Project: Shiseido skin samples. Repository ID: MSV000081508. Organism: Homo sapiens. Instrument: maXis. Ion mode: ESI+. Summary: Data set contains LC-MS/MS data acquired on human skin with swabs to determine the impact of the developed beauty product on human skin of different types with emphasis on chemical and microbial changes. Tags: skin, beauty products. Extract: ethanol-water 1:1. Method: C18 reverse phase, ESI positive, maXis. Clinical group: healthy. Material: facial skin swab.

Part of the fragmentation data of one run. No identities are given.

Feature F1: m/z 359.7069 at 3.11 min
No.;Ion m/z;rel_int
1;227.1723;1000
2;263.0759;831
3;245.0642;356
4;245.1854;276
5;133.0840;254
6;254.1445;233
7;333.0977;231
8;227.0534;183
9;131.0686;167
10;228.1689;158
11;332.3212;155
12;181.0441;151
13;281.1357;150
14;329.1816;150
15;208.9368;144
16;337.6765;141
17;225.0628;130
18;283.1758;129
19;189.0504;125
20;224.9460;125
21;280.8891;122
22;167.0656;120
23;226.0392;120
24;284.8735;118
25;251.0727;116
26;341.2342;116
27;264.0801;113
28;134.0883;110
29;343.0949;104
30;270.9469;103
31;357.1205;90
32;311.8964;89
33;339.8583;63

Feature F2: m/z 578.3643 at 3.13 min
No.;Ion m/z;rel_int
1;561.3448;1000
2;147.1010;375
3;133.0843;319
4;177.1082;197
5;445.1790;174
6;221.1362;128
7;195.1232;124
8;233.0791;117
9;449.7853;113
10;472.6528;101
11;452.7236;99
12;187.0916;98
13;563.3488;95
14;464.3826;94
15;191.1217;89
16;518.6678;89
17;557.1463;88
18;576.3031;87
19;448.8431;86
20;157.1056;85
21;232.1004;84
22;269.0278;82
23;398.1851;82
24;207.0055;80
25;548.0426;80
26;189.1042;79
27;178.1079;78
28;340.0659;76
29;103.0747;74
30;547.5390;74
31;333.8680;73
32;538.7609;71
33;576.7772;71
34;441.0753;68
35;446.1864;68
36;562.5428;68

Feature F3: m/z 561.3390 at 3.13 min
No.;Ion m/z;rel_int
1;561.3461;1000
2;103.0743;626
3;177.1099;469
4;133.0860;418
5;147.0994;391
6;221.1414;348
7;341.2169;287
8;559.6064;272
9;519.0269;268
10;86.0950;261
11;198.1201;246
12;552.2816;231
13;281.0952;227
14;386.4735;221
15;460.1802;219
16;514.1221;217
17;88.0414;212
18;366.0821;212
19;460.1234;212
20;550.2973;212
21;186.0810;204
22;350.0242;200
23;235.1580;195
24;300.1017;193
25;229.1368;187
26;303.1331;187
27;387.2711;187
28;404.0975;187
29;450.2680;187
30;559.1575;187
31;531.1346;185
32;529.1475;183
33;421.2611;180
34;530.6011;180
35;187.0882;178
36;388.9671;178

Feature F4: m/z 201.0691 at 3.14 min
No.;Ion m/z;rel_int
1;201.0725;1000
2;176.9805;193
3;172.0894;85
4;194.9853;84
5;184.9720;83
6;177.9491;57
7;130.8244;16

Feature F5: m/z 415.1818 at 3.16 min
No.;Ion m/z;rel_int
1;392.1823;1000
2;392.6833;563
3;381.6989;562
4;233.0675;425
5;370.1713;382
6;381.1970;354
7;406.2070;318
8;207.0550;311
9;277.0914;300
10;368.8715;298
11;240.1116;247
12;399.8532;217
13;251.0763;210
14;383.2055;193
15;319.0343;191
16;402.4966;182
17;121.0637;174
18;292.3669;174
19;397.6991;165
20;366.1406;163
21;171.0285;161
22;312.8359;161
23;255.1456;155
24;211.1566;154
25;308.8853;154
26;321.1110;148
27;386.9050;148
28;412.1634;146
29;311.2158;137
30;251.1221;135
31;359.1691;133
32;348.1519;131
33;391.6685;131
34;235.0720;129
35;278.8945;127
36;384.1955;120

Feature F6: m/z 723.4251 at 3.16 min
No.;Ion m/z;rel_int
1;177.1105;1000
2;643.8655;741
3;641.8761;697
4;459.2890;691
5;603.4513;648
6;222.1427;599
7;405.4502;574
8;89.0640;556
9;133.0851;525
10;371.2256;506
11;531.1808;506
12;86.0999;481
13;480.8746;463
14;242.1185;457
15;485.2932;426
16;522.8090;426
17;466.7775;414
18;390.9635;407
19;690.7234;407
20;524.2341;401
21;565.9151;401
22;572.3082;395
23;641.0292;395
24;279.0867;389
25;412.1762;389
26;715.3068;383
27;576.6946;377
28;450.7467;364
29;648.2973;364
30;99.0501;358
31;703.9525;352
32;284.1492;346
33;359.0905;346
34;358.1117;339
35;521.2841;339
36;265.1556;315

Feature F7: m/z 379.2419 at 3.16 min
No.;Ion m/z;rel_int
1;133.0856;1000
2;177.1109;995
3;262.1296;822
4;368.9185;817
5;359.1779;806
6;233.0817;794
7;208.0382;739
8;373.2045;722
9;89.0581;656
10;371.7345;628
11;251.0800;622
12;321.1217;583
13;377.2728;544
14;202.1009;517
15;232.1011;517
16;346.9795;505
17;371.2349;505
18;330.2013;494
19;351.1974;489
20;240.1126;478
21;278.0956;478
22;336.8722;472
23;239.0665;461
24;125.0980;456
25;342.8861;456
26;352.9068;439
27;358.8824;433
28;296.8710;395
29;361.4031;378
30;217.0986;372
31;290.8980;367
32;267.0999;344
33;338.9048;333

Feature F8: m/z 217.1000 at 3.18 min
No.;Ion m/z;rel_int
1;217.1028;1000
2;192.9828;152
3;157.0821;117
4;155.0501;88
5;167.0319;73
6;209.0663;68
7;191.0497;67
8;200.1318;67
9;183.0694;62
10;207.0542;53
11;158.0827;35
12;155.0797;10
13;188.1165;9

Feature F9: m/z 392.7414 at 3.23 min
No.;Ion m/z;rel_int
1;89.0617;1000
2;156.0135;792
3;221.1366;780
4;343.2103;723
5;383.8710;723
6;363.9098;717
7;124.0805;667
8;336.1654;660
9;307.1072;629
10;269.0302;585
11;133.0937;528
12;256.8545;528
13;278.3444;509
14;123.0859;503
15;261.1511;490
16;311.2798;490
17;200.1678;465
18;286.9196;440
19;299.0433;434
20;279.1711;428
21;331.0494;396
22;207.1098;390
23;134.0095;384
24;329.9271;384
25;251.1636;352
26;283.1710;352
27;382.7564;352
28;314.8686;302
29;280.0276;277
30;292.0834;277
31;133.0690;271
32;233.0044;226
33;279.7719;214

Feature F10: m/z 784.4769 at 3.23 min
No.;Ion m/z;rel_int
1;784.4875;1000
2;177.1094;301
3;628.9738;228
4;567.8223;218
5;417.2542;205
6;520.4070;195
7;337.1117;187
8;728.2317;178
9;210.0497;174
10;520.9424;170
11;410.0577;160
12;181.0456;156
13;333.1196;152
14;595.0288;152
15;693.6818;151
16;532.9519;145
17;625.2570;143
18;479.9521;141
19;327.2045;137
20;713.6823;135
21;657.2990;129
22;249.0852;124
23;482.6594;122
24;305.1564;116
25;708.2365;114
26;453.2760;110
27;489.7948;100
28;682.2063;98
29;705.4328;96
30;637.2790;95
31;768.4696;87
32;157.0787;73
33;413.1052;73
34;767.4755;71
35;512.4357;64
36;769.0789;60

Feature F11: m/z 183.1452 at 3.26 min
No.;Ion m/z;rel_int
1;183.1488;1000
2;156.1364;912
3;157.1394;206
4;159.9671;170
5;93.0687;108
6;128.9390;78
7;165.1225;78
8;133.9787;75
9;156.1861;73
10;177.9802;65
11;100.0765;61
12;142.0459;60
13;176.8920;58

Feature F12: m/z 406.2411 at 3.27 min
No.;Ion m/z;rel_int
1;133.0852;1000
2;177.1088;878
3;89.0607;862
4;221.1394;205
5;283.1729;175
6;164.1059;153
7;178.1187;102
8;327.2017;99
9;134.0933;94
10;239.1455;94
11;95.0536;78
12;195.1208;76
13;186.1251;62
14;359.2337;58
15;222.1305;52
16;107.0723;50
17;88.9606;48
18;294.1171;48
19;301.0900;48
20;303.1128;46
21;90.0618;45
22;372.0995;45
23;155.0979;44
24;199.1257;44
25;221.1791;43
26;197.0164;41
27;353.1178;41
28;89.0860;40
29;115.0738;40
30;397.2636;39
31;284.1772;39
32;309.2292;39
33;386.9093;39
34;87.0372;38
35;265.1712;36
36;242.0821;36

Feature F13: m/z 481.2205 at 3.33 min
No.;Ion m/z;rel_int
1;458.2186;1000
2;458.7215;465
3;414.2090;423
4;447.2233;376
5;464.8694;347
6;436.2222;340
7;284.1377;328
8;448.2359;302
9;251.0812;287
10;277.0954;251
11;447.7278;239
12;234.0851;223
13;365.1203;219
14;207.0531;214
15;425.8442;193
16;179.0707;188
17;416.1109;183
18;126.1315;181
19;222.1358;172
20;296.8419;172
21;427.1418;169
22;287.1531;160
23;208.0614;159
24;345.1563;157
25;416.2017;157
26;348.1663;155
27;243.1011;152
28;392.8351;148
29;423.1185;146
30;436.7058;145
31;194.0290;143
32;233.0738;143
33;459.2321;143
34;405.8363;139
35;437.2291;139
36;478.9249;132

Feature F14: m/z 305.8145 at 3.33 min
No.;Ion m/z;rel_int
1;305.8139;1000
2;191.0587;526
3;284.1514;482
4;218.0986;478
5;135.1096;421
6;265.0257;385
7;189.0348;344
8;125.0684;336
9;251.0875;336
10;209.0637;320
11;233.0802;312
12;304.1801;287
13;263.0686;283
14;283.0859;267
15;304.1234;263
16;277.0925;255
17;137.0598;235
18;160.0876;154

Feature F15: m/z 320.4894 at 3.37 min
No.;Ion m/z;rel_int
1;277.0954;1000
2;240.1124;969
3;207.0541;483
4;233.0723;483
5;189.0430;441
6;301.0587;441
7;262.1238;437
8;89.0681;414
9;151.0725;352
10;151.0924;345
11;196.0668;341
12;218.9552;322
13;260.0848;318
14;204.1187;314
15;295.0742;314
16;217.0745;310
17;251.0884;299
18;241.9374;283
19;304.1131;283
20;232.9359;280
21;303.1172;264
22;161.9971;260
23;273.1479;234
24;239.8511;211
25;191.1087;203
26;209.0627;203
27;278.0892;192
28;151.0329;184

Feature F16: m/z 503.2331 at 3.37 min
No.;Ion m/z;rel_int
1;480.2347;1000
2;277.0932;383
3;469.7538;329
4;469.2540;260
5;480.7418;254
6;131.0482;231
7;447.4348;225
8;414.1980;197
9;303.1147;194
10;413.8402;183
11;211.0655;181
12;492.7968;169
13;481.2476;152
14;498.5212;140
15;368.8392;137
16;306.1555;135
17;189.0394;126
18;239.1437;126
19;388.1332;125
20;89.0597;122
21;120.0775;122
22;314.8450;118
23;351.1857;117
24;383.1733;115
25;177.1124;113
26;207.0613;112
27;472.7584;109
28;453.1882;107
29;324.3607;102
30;271.0964;101
31;401.1985;101
32;367.2057;98
33;470.2542;98
34;192.0736;96
35;387.0765;96
36;198.0726;95

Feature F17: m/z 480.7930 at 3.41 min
No.;Ion m/z;rel_int
1;133.0853;1000
2;177.1111;808
3;89.0590;717
4;166.0872;237
5;210.1138;212
6;221.1352;210
7;283.1739;193
8;175.0977;158
9;188.1053;145
10;144.0718;125
11;131.0683;103
12;199.1238;95
13;327.1997;92
14;199.0906;84
15;178.1199;84
16;284.1771;81
17;173.0743;81
18;265.1577;79
19;264.1518;74
20;472.2821;72
21;239.1460;69
22;117.0915;68
23;232.1269;60
24;479.2706;60
25;80.0525;58
26;254.1431;58
27;331.1876;56
28;211.1166;55
29;179.1113;55
30;240.1321;53
31;349.1850;53

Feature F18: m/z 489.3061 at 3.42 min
No.;Ion m/z;rel_int
1;483.2759;1000
2;133.0863;682
3;483.7766;656
4;177.1133;637
5;221.1367;320
6;89.0590;319
7;210.1205;195
8;175.0974;194
9;480.7963;188
10;265.1578;168
11;134.0900;163
12;405.1170;152
13;184.1119;150
14;116.0751;147
15;447.1393;142
16;432.9915;136
17;254.1440;132
18;258.1251;128
19;298.1770;126
20;482.3125;125
21;144.0769;121
22;483.4203;117
23;283.1753;113
24;349.1866;113
25;252.1294;111
26;193.1060;108
27;295.6894;106
28;427.9235;106
29;220.8885;105
30;262.1205;104
31;348.1574;103
32;365.1593;103
33;472.2954;102
34;284.1419;100
35;163.0751;99

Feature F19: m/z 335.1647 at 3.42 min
No.;Ion m/z;rel_int
1;333.0587;1000
2;335.1665;134
3;315.9843;55
4;284.1706;54
5;277.0883;52
6;296.9093;52
7;295.0991;51
8;196.0852;50
9;259.0845;50
10;263.0515;45
11;133.0801;43
12;177.1105;41
13;201.0521;40
14;193.0850;39
15;299.1807;39
16;89.0580;38
17;180.9987;37
18;189.0410;34
19;249.1121;33
20;183.0724;31
21;160.1014;31
22;311.1126;31
23;241.0303;30

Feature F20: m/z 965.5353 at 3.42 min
No.;Ion m/z;rel_int
1;965.5481;1000
2;962.5961;88
3;600.2907;72
4;682.1667;67
5;834.2549;61
6;282.1714;57
7;845.8432;57
8;244.9944;56
9;544.3821;54
10;481.1105;54
11;740.7440;53
12;795.0573;53
13;576.2770;52
14;501.6736;52
15;339.1854;50
16;832.7034;48
17;961.6104;48
18;398.2463;47
19;924.0302;47
20;470.1412;47
21;480.1987;47
22;808.1150;47
23;260.1524;46
24;543.0770;46
25;571.1566;46
26;626.8447;44
27;699.9483;44
28;431.1454;43
29;421.2650;42
30;447.0916;41
31;828.8314;41
32;801.4562;40
33;359.1372;38
34;651.4363;37
35;860.7685;36
36;311.0764;35

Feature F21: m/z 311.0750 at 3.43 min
No.;Ion m/z;rel_int
1;311.0796;1000
2;156.0758;164
3;156.0111;118
4;245.1030;63
5;108.0441;57
6;218.0223;47
7;155.0673;19
8;92.0480;18
9;230.0782;15
10;154.0589;14
11;173.0572;13
12;157.0786;9
13;246.1040;9
14;158.0045;8
15;219.0208;6

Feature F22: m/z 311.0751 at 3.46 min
No.;Ion m/z;rel_int
1;156.0749;1000
2;156.0096;336
3;245.1033;214
4;108.0438;199
5;218.0229;172
6;173.0567;140
7;155.0697;134
8;92.0523;98
9;127.0523;90
10;157.0444;85
11;167.1579;79
12;204.9220;78
13;230.0780;58
14;154.0581;53
15;294.9193;53
16;141.0530;45
17;244.1526;45
18;231.0697;44
19;240.1145;42
20;309.1643;40
21;219.0197;37
22;287.0717;33

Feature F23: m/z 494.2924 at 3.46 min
No.;Ion m/z;rel_int
1;133.0861;1000
2;177.1122;513
3;89.0616;326
4;199.1221;183
5;265.1637;179
6;309.1943;153
7;327.1966;149
8;221.1383;109
9;168.1004;97
10;219.1195;96
11;117.0891;93
12;178.1125;78
13;459.2817;77
14;131.0699;75
15;283.1718;72
16;80.0567;64
17;425.2390;63
18;134.0874;62
19;95.0513;62
20;131.0549;61
21;250.0534;59
22;397.2459;54
23;107.0684;53
24;485.2778;53
25;124.0751;52
26;478.8348;52
27;87.0464;52
28;132.1002;52
29;325.6715;50
30;173.1097;49
31;355.2561;49
32;195.1226;48
33;479.2715;48
34;269.8788;48
35;300.1431;48
36;340.0401;48

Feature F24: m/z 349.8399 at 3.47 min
No.;Ion m/z;rel_int
1;89.0595;1000
2;133.0872;665
3;283.1718;581
4;177.1106;283
5;102.0697;250
6;131.0705;227
7;221.1391;216
8;349.8405;181
9;239.1463;173
10;327.2081;147
11;107.0660;134
12;175.0898;130
13;80.0575;127
14;146.0929;123
15;249.1225;120
16;305.8755;111
17;124.0886;110
18;90.0676;106
19;309.1916;104
20;303.2302;100
21;111.0712;96
22;186.1154;96
23;168.0998;94
24;262.1286;92
25;313.2074;90
26;283.8472;89
27;301.9698;87
28;283.2022;86
29;302.8740;81
30;195.1233;80
31;177.1421;77
32;260.9146;77
33;270.8218;77
34;248.8371;75
35;166.0826;73
36;107.0793;72

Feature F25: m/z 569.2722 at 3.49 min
No.;Ion m/z;rel_int
1;546.2773;1000
2;546.7836;457
3;233.0671;349
4;535.2823;319
5;547.2800;300
6;538.2880;267
7;251.0760;256
8;536.2932;228
9;524.2763;195
10;502.2448;160
11;535.7844;149
12;480.7409;149
13;277.0896;125
14;350.1769;125
15;436.2122;121
16;306.1499;112
17;284.1371;111
18;547.5274;106
19;240.1144;103
20;524.7635;103
21;321.1202;89
22;243.8578;82
23;557.8201;81
24;207.0515;67
25;471.0385;66
26;167.0680;62
27;397.2452;62
28;95.0827;61
29;308.9087;61
30;525.2563;61
31;463.2361;59
32;205.0341;58
33;426.1401;58
34;538.8028;58
35;476.7664;57
36;88.1089;56

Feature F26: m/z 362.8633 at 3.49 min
No.;Ion m/z;rel_int
1;133.0861;1000
2;233.0692;854
3;89.0590;799
4;177.1116;695
5;277.0968;540
6;240.1103;350
7;278.1611;255
8;357.8659;252
9;342.0067;235
10;175.0867;232
11;176.0804;232
12;306.1571;226
13;357.1927;217
14;218.1040;210
15;167.0686;208
16;124.0769;203
17;254.7927;193
18;174.0701;184
19;243.1456;184
20;221.1360;182
21;267.1732;182
22;117.0922;166
23;134.0862;155
24;220.1047;151
25;295.1461;146
26;321.8853;146

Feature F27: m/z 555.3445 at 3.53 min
No.;Ion m/z;rel_int
1;549.3177;1000
2;133.0869;990
3;177.1103;604
4;89.0583;448
5;232.1286;418
6;283.1775;402
7;221.1386;399
8;546.8481;360
9;210.1188;333
10;233.0668;328
11;549.8239;291
12;117.0889;271
13;547.3347;253
14;555.3477;251
15;189.0385;237
16;327.1971;211
17;230.1478;203
18;188.1061;189
19;547.8449;187
20;276.1592;181
21;535.2863;175
22;161.1177;163
23;254.1425;160
24;295.6884;159
25;349.1801;156
26;511.6672;154
27;450.2253;133
28;435.2220;130
29;113.0597;128
30;195.1266;126
31;247.1568;121
32;375.2047;118
33;406.2502;118

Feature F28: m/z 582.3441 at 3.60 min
No.;Ion m/z;rel_int
1;133.0856;1000
2;177.1114;792
3;89.0591;614
4;221.1373;232
5;134.0876;149
6;199.1236;136
7;283.1713;133
8;243.1523;120
9;265.1626;109
10;582.3494;107
11;155.1014;103
12;239.1478;95
13;327.1991;91
14;117.0918;69
15;131.0745;68
16;371.2224;67
17;175.0923;59
18;485.2943;55
19;164.1076;54
20;102.0697;48
21;579.8495;45
22;178.1130;45
23;353.2313;38
24;263.1471;36
25;372.2248;36
26;441.2598;36
27;354.2161;35
28;460.2898;34

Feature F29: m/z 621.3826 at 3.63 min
No.;Ion m/z;rel_int
1;133.0846;1000
2;177.1106;800
3;89.0587;557
4;612.8777;557
5;621.3918;474
6;615.3599;396
7;615.8516;364
8;221.1393;278
9;166.0971;246
10;188.1009;230
11;134.0878;192
12;232.1246;184
13;613.3487;167
14;254.1438;162
15;283.1707;154
16;320.1796;145
17;397.2559;135
18;222.1410;127
19;277.0969;125
20;353.2153;123
21;189.0397;114
22;210.1195;112
23;478.0594;110
24;215.1055;108
25;195.1190;107
26;239.1467;104

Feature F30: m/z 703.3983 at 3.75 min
No.;Ion m/z;rel_int
1;133.0847;1000
2;177.1104;611
3;89.0623;317
4;703.4069;240
5;276.1505;220
6;411.9101;176
7;239.1536;169
8;446.8578;169
9;131.0669;167
10;371.2263;157
11;550.8867;149
12;288.1524;137
13;152.1063;136
14;221.1435;135
15;569.8716;130
16;166.0853;127
17;210.1134;122
18;287.1609;122
19;613.1382;122
20;584.7023;117
21;287.1368;116
22;483.2620;116
23;556.7601;111
24;643.2327;110
25;311.0981;109
26;561.0755;109
27;561.2691;109
28;659.8911;109
29;385.2552;107
30;309.1929;106
31;396.1176;106
32;647.2140;106
33;285.1678;105
34;700.9348;105
35;371.0356;104
36;701.2701;104

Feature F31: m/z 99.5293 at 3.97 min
No.;Ion m/z;rel_int
1;79.0169;1000
2;97.0262;726
3;96.0081;467
4;78.9986;377

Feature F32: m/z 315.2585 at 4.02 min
No.;Ion m/z;rel_int
1;212.1994;1000
2;315.2623;166
3;213.2020;153

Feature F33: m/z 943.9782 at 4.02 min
No.;Ion m/z;rel_int
1;239.0691;1000
2;720.4208;955
3;575.5562;940
4;732.3264;738
5;187.0731;731
6;814.3524;724
7;208.1141;709
8;604.1989;701
9;721.0750;701
10;776.2056;641
11;293.1065;619
12;847.9239;619
13;415.9278;612
14;273.1277;597
15;841.9405;590
16;239.1405;582
17;267.9909;574
18;702.1467;567
19;770.9883;567
20;225.1530;552
21;447.3026;552
22;671.0742;552
23;681.7287;552
24;655.8260;545
25;835.2529;537
26;175.0737;530
27;233.0703;522
28;508.1893;515
29;252.0810;500
30;935.9508;492
31;376.6577;485
32;183.0796;477
33;292.1753;463
34;482.1660;455
35;810.4237;440
36;191.0696;433

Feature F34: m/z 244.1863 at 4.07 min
No.;Ion m/z;rel_int
1;226.1804;1000
2;180.1755;219
3;227.1813;213
4;208.1705;147
5;232.9318;137
6;95.0854;129
7;163.1473;123
8;114.0975;118
9;244.1858;111
10;173.1366;107
11;228.1879;107
12;231.1096;82
13;181.1517;77
14;219.9736;68
15;97.1006;62
16;199.1814;58
17;198.1832;57
18;181.1910;54
19;209.1735;45
20;203.1044;42
21;107.0709;39

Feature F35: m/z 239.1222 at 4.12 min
No.;Ion m/z;rel_int
1;163.0712;1000
2;107.0679;379
3;105.0304;315
4;223.1145;273
5;188.9709;259
6;229.1650;240
7;117.0908;223
8;223.0493;192
9;125.9817;178
10;217.0737;173
11;129.0792;106
12;222.9184;84

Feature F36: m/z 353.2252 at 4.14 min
No.;Ion m/z;rel_int
1;353.2288;1000
2;283.9348;96
3;297.9000;78
4;234.8719;75
5;181.0815;74
6;280.0735;65
7;147.1012;62
8;177.1176;58
9;242.0917;54
10;336.8883;49
11;351.2122;46
12;247.0430;45
13;329.0315;33

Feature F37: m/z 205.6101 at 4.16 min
No.;Ion m/z;rel_int
1;194.1010;1000
2;167.0925;922
3;177.1620;887
4;130.0866;870
5;171.1032;826
6;173.0224;826
7;194.1890;826
8;109.0689;809
9;163.0819;809
10;203.0914;792
11;168.1045;783
12;108.9581;765
13;111.1160;739
14;185.0471;739
15;203.1160;705
16;125.0943;687
17;203.0534;678
18;200.0307;591
19;159.0541;574
20;174.0283;513
21;171.1529;461
22;187.0226;461
23;170.1154;417
24;169.8750;374
25;186.9300;374
26;185.0957;339
27;157.0701;191

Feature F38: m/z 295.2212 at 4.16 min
No.;Ion m/z;rel_int
1;277.2144;1000
2;189.1085;550
3;251.9095;434
4;135.1144;302
5;189.1339;286
6;179.1415;264
7;137.0969;259
8;171.0958;251
9;275.2141;251
10;99.0817;248
11;161.1352;248
12;173.1297;237
13;180.1475;232
14;207.1391;210
15;207.1227;199
16;95.0795;191
17;259.2073;191
18;151.1101;186
19;212.9165;175
20;269.0809;175
21;206.9231;170
22;205.1137;154
23;278.2219;105
24;235.9642;100
25;178.0544;81
26;109.0993;70
27;279.2184;46

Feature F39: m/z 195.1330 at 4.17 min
No.;Ion m/z;rel_int
1;176.9789;1000
2;178.9947;183
3;93.0746;168
4;117.0652;163
5;135.1101;153
6;177.0699;153
7;95.0872;147
8;185.0946;142
9;152.9971;123
10;151.0981;117
11;105.0703;107
12;150.1358;75

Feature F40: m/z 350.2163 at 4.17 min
No.;Ion m/z;rel_int
1;295.2213;1000
2;173.1099;914
3;214.1558;819
4;83.0890;778
5;278.2133;588
6;338.9119;497
7;319.1866;484
8;167.0193;430
9;330.8753;412
10;232.1052;398
11;302.8550;398
12;179.1378;393
13;101.0590;371
14;100.0827;326
15;287.1182;317
16;155.0911;312
17;213.1461;312
18;277.2176;312
19;341.1103;312
20;99.0799;303
21;154.1217;299
22;322.8992;299
23;159.1129;294
24;107.0540;289
25;310.9015;285
26;223.0960;271
27;189.1093;262
28;331.0139;262
29;195.1375;258
30;330.9799;249
31;245.1402;204
32;251.0863;50
